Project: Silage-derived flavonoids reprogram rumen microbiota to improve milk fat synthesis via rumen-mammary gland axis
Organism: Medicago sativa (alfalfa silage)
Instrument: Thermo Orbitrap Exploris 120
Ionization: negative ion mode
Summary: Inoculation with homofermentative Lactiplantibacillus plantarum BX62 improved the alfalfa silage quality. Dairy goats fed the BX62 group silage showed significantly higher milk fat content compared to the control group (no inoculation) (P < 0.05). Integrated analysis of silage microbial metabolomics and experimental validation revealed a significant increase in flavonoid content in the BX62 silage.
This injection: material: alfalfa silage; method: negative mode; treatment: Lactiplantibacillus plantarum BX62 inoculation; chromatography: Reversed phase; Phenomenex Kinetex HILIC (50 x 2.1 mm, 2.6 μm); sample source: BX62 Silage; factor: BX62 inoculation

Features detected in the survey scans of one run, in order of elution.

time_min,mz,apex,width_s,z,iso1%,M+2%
2.92,477.269,1.4e6,3,-,-,-
2.92,555.279,1.3e6,2,-,-,-
2.92,763.207,1.2e6,4,-,-,-
2.92,539.190,1.0e6,4,-,-,-
2.92,302.123,1.0e6,5,-,-,-
2.93,567.134,7.0e6,4,1,32,-
2.93,313.107,6.6e6,3,-,-,-
2.93,343.117,6.3e6,3,1,21,-
2.93,425.099,6.2e6,3,1,23,27
2.93,669.200,3.4e6,4,1,33,-
2.93,325.106,2.8e6,3,-,-,-
2.93,241.107,2.4e6,4,-,-,-
2.93,779.252,1.8e6,3,1,44,-
2.93,667.149,1.8e6,3,1,40,-
2.93,707.181,1.7e6,3,-,-,-
2.93,433.170,1.5e6,5,-,-,-
2.93,452.118,1.4e6,3,-,-,-
2.93,510.187,1.4e6,3,-,-,-
2.93,505.181,1.2e6,6,-,-,-
2.94,679.212,7.7e6,3,1,39,-
2.94,307.085,4.3e6,5,-,-,-
2.94,337.092,4.2e6,5,1,18,-
2.94,377.159,3.7e6,4,-,-,-
2.94,527.129,2.5e6,5,1,27,-
2.94,378.159,2.1e6,3,-,-,-
2.94,607.165,1.6e6,4,1,37,-
2.94,301.107,1.2e6,4,-,-,-
2.94,739.256,1.2e6,4,-,-,-
2.94,695.145,1.2e6,4,-,-,-
2.94,208.037,1.1e6,3,-,-,-
2.94,345.133,1.1e6,7,-,-,-
2.94,688.664,1.0e6,2,2,82,-
2.94,615.207,3.7e6,5,-,-,-
2.94,479.153,1.5e6,3,-,-,-
2.94,553.206,1.5e6,3,-,-,-
2.94,681.236,1.5e6,5,-,-,-
2.94,364.142,1.4e6,4,-,-,-
2.94,305.159,1.3e6,8,-,-,-
2.94,691.236,1.2e6,2,-,-,-
2.94,665.199,1.1e6,3,-,-,-
2.94,325.056,9.6e5,10,-,-,-
2.95,677.180,3.6e6,4,1,29,-
2.95,371.217,3.1e6,3,-,-,-
2.95,626.222,3.0e6,3,-,-,-
2.95,1033.708,2.6e6,3,1,36,-
2.95,696.158,2.1e6,4,2,63,-
2.95,403.101,1.6e6,3,-,-,-
2.95,238.071,1.3e6,4,-,-,-
2.95,266.066,1.0e6,5,-,-,-
2.95,601.229,2.8e6,5,1,45,-
2.95,359.112,2.6e6,3,-,-,-
2.95,535.219,2.4e6,3,-,-,-
2.95,427.113,2.3e6,5,1,30,-
2.95,688.163,1.7e6,3,-,-,-
2.95,415.102,1.6e6,3,-,-,-
2.95,236.949,1.2e6,4,-,-,-
2.95,230.139,1.1e6,4,-,-,-
2.96,537.123,7.7e6,4,1,22,-
2.96,687.276,7.6e6,3,1,42,8
2.96,639.118,3.9e6,4,1,27,-
2.96,247.118,3.3e6,5,-,-,-
2.96,634.286,2.1e6,3,1,49,-
2.96,435.164,1.3e6,2,-,-,-
2.96,935.279,1.2e6,3,-,-,-
2.97,463.086,1.7e6,3,-,-,-
2.97,493.115,1.3e6,4,-,-,-
2.97,891.316,9.9e5,5,1,60,-
2.97,461.107,6.6e6,3,1,25,-
2.97,540.160,4.5e6,7,-,-,-
2.97,340.078,4.5e6,4,2,45,-
2.97,195.029,4.2e6,3,-,-,-
2.97,374.122,2.9e6,4,-,-,-
2.97,1018.201,2.7e6,3,2,86,-
2.97,677.244,2.5e6,3,1,35,-
2.97,288.144,2.1e6,4,-,-,-
2.97,379.066,1.9e6,3,-,-,-
2.97,336.017,1.9e6,4,-,-,-
2.97,507.197,1.9e6,3,-,-,-
2.97,172.097,1.6e6,5,-,-,-
2.97,601.153,1.5e6,4,-,-,-
2.97,616.211,1.3e6,6,-,-,-
2.97,119.050,1.3e6,4,-,-,-
2.97,248.092,1.1e6,3,-,-,-
2.97,454.206,1.1e6,2,-,-,-
2.97,520.193,9.9e5,10,-,-,-
2.97,347.123,9.6e5,2,-,-,-
2.98,387.107,7.9e6,4,1,25,-
2.98,473.191,7.7e6,3,1,28,-
2.98,359.148,5.1e6,3,1,20,-
2.98,389.007,4.6e6,6,1,26,-
2.98,264.126,4.3e6,3,1,15,-
2.98,681.164,3.5e6,5,1,35,-
2.98,516.222,2.9e6,2,1,35,-
2.98,227.128,2.4e6,7,-,-,-
2.98,554.214,1.9e6,3,1,54,-
2.98,543.123,1.7e6,4,-,-,-
2.98,205.122,1.4e6,3,-,-,-
2.98,419.169,1.3e6,6,-,-,-
2.98,751.196,1.2e6,3,-,-,-
2.98,417.154,1.1e6,1,-,-,-
2.98,139.076,9.7e5,2,-,-,-
2.98,595.167,3.5e6,5,-,-,-
2.98,1003.698,2.6e6,4,1,32,-
2.98,988.192,2.6e6,3,2,65,-
2.98,487.170,2.2e6,4,-,-,-
2.98,305.077,1.9e6,5,-,-,-
2.98,512.165,1.6e6,4,-,-,-
2.98,373.091,1.2e6,8,-,-,-
2.98,316.139,1.1e6,3,-,-,-
2.98,802.212,1.0e6,2,-,-,-
2.98,599.194,9.7e5,2,-,-,-
2.99,484.254,5.0e6,3,1,28,-
2.99,569.202,4.4e6,3,1,50,-
2.99,548.227,3.7e6,3,1,22,-
2.99,201.102,2.8e6,6,-,-,-
2.99,269.044,2.1e6,5,-,-,-
2.99,703.134,2.1e6,5,1,47,-
2.99,527.284,2.0e6,2,-,-,-
2.99,541.165,1.7e6,6,-,-,-
2.99,859.291,1.4e6,3,1,57,-
2.99,242.103,1.4e6,4,-,-,-
2.99,500.141,1.0e6,4,-,-,-
2.99,543.161,1.0e6,4,-,-,-
2.99,787.205,9.8e5,2,-,-,-
2.99,559.253,9.6e5,2,-,-,-
3.00,431.097,6.6e6,3,1,21,-
3.00,261.087,6.5e6,8,1,15,-
3.00,231.077,2.7e6,10,-,-,-
3.00,361.055,2.0e6,3,-,-,-
3.00,318.137,2.0e6,3,-,-,-
3.00,288.180,1.9e6,3,-,-,-
3.00,283.130,1.9e6,3,-,-,-
3.00,239.055,1.7e6,4,-,-,-
3.00,637.175,1.6e6,4,-,-,-
3.00,225.039,1.4e6,3,-,-,-
3.00,209.081,1.4e6,4,-,-,-
3.00,945.692,1.3e6,3,-,-,-
3.00,721.187,1.2e6,3,-,-,-
3.00,346.186,1.1e6,4,-,-,-
3.00,561.251,1.1e6,6,-,-,-
3.00,179.107,1.1e6,2,-,-,-
3.00,475.134,1.1e6,5,2,66,-
3.00,291.180,1.0e6,7,-,-,-
3.00,809.332,9.8e5,2,-,-,-
3.00,329.090,3.8e6,5,-,-,-
3.00,253.071,3.6e6,5,-,-,-
3.00,153.008,3.1e6,4,-,-,-
3.00,697.197,3.0e6,4,1,34,-
3.00,285.134,2.7e6,4,-,-,-
3.00,443.107,2.5e6,3,-,-,-
3.00,299.160,2.3e6,4,-,-,-
3.00,377.181,2.2e6,5,-,-,-
3.00,494.155,2.0e6,3,1,39,-
3.00,178.998,1.9e6,6,-,-,-
3.00,321.118,1.8e6,11,-,-,-
3.00,653.170,1.7e6,4,1,40,-
3.00,277.082,1.7e6,8,-,-,-
3.00,283.117,1.5e6,5,-,-,-
3.00,364.198,1.5e6,3,-,-,-
3.00,873.169,1.3e6,3,-,-,-
3.00,313.032,1.2e6,3,-,-,-
3.00,302.159,1.2e6,4,-,-,-
3.00,791.322,1.1e6,3,-,-,-
3.00,535.181,1.1e6,3,-,-,-
3.00,319.083,9.5e5,3,-,-,-
3.01,357.096,5.3e6,5,1,22,-
3.01,793.337,3.6e6,3,1,44,-
3.01,445.112,2.2e6,3,1,29,-
3.01,177.019,1.9e6,7,-,-,-
3.01,207.065,1.4e6,3,-,-,-
3.01,215.082,1.2e6,7,-,-,-
3.01,913.213,1.2e6,2,-,-,-
3.01,647.187,1.0e6,4,-,-,-
3.01,704.175,1.0e6,2,2,63,-
3.02,819.232,7.2e6,4,1,47,11
3.02,199.097,4.7e6,3,-,-,-
3.02,377.216,3.8e6,5,1,22,-
3.02,436.081,3.7e6,4,2,37,-
3.02,563.269,3.4e6,6,1,26,-
3.02,311.057,3.4e6,3,2,30,-
3.02,303.098,2.1e6,3,-,-,-
3.02,609.144,2.0e6,3,-,-,-
3.02,99.008,1.2e6,4,-,-,-
3.02,362.126,1.2e6,4,-,-,-
3.02,409.112,1.0e6,3,-,-,-
3.02,361.091,1.0e6,2,-,-,-
3.02,593.187,9.8e5,3,-,-,-
3.02,475.171,9.7e5,6,-,-,-
3.02,134.037,9.7e5,3,-,-,-
3.02,359.124,9.7e5,2,-,-,-
3.02,465.103,9.7e5,3,-,-,-
3.02,509.112,9.6e5,2,-,-,-
3.02,153.010,4.9e6,3,-,-,-
3.02,346.131,4.3e6,3,-,-,-
3.02,327.086,2.7e6,5,-,-,-
3.02,985.294,2.3e6,4,1,57,-
3.02,433.149,1.8e6,4,-,-,-
3.02,783.383,1.6e6,3,1,44,-
3.02,221.045,1.5e6,5,-,-,-
3.02,495.115,1.4e6,5,-,-,-
